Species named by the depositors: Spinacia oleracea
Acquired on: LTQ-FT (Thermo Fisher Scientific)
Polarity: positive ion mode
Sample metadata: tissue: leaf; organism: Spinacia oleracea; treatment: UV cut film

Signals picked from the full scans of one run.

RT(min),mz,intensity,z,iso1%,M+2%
44.97,833.520,9.7e3,-,-,-
44.97,921.421,9.1e3,-,-,-
45.00,350.117,2.4e4,-,-,-
45.00,236.184,2.1e4,-,-,-
45.00,691.074,1.6e4,-,-,-
45.00,552.863,1.4e4,-,-,-
45.00,789.800,1.3e4,-,-,-
45.00,502.605,1.0e4,-,-,-
45.03,614.287,1.7e4,-,-,-
45.03,788.606,1.3e4,-,-,-
45.03,460.723,9.9e3,-,-,-
45.03,394.906,9.9e3,-,-,-
45.03,1105.697,9.8e3,-,-,-
45.03,1382.097,9.3e3,-,-,-
45.06,381.036,8.8e3,-,-,-
45.09,253.535,1.0e4,-,-,-
45.12,736.494,2.3e4,-,-,-
45.12,546.320,1.1e4,-,-,-
45.15,236.184,2.0e4,-,-,-
45.15,308.001,2.0e4,-,-,-
45.18,614.277,1.2e4,-,-,-
45.30,697.482,1.3e4,-,-,-
45.30,552.874,1.2e4,-,-,-
45.30,394.912,9.8e3,-,-,-
45.30,502.614,8.9e3,-,-,-
45.30,921.437,8.5e3,-,-,-
45.30,460.727,7.9e3,-,-,-
45.33,308.001,2.1e4,-,-,-
45.33,691.102,1.3e4,-,-,-
45.33,737.497,1.2e4,-,-,-
45.33,552.884,1.0e4,-,-,-
45.33,614.307,9.0e3,-,-,-
45.36,502.587,7.8e3,-,-,-
45.39,552.849,1.2e4,-,-,-
45.39,921.403,1.0e4,-,-,-
45.39,1105.676,8.9e3,-,-,-
45.42,308.001,1.8e4,-,-,-
45.45,541.616,9.1e3,-,-,-
45.48,614.294,1.5e4,-,-,-
45.48,691.074,1.5e4,-,-,-
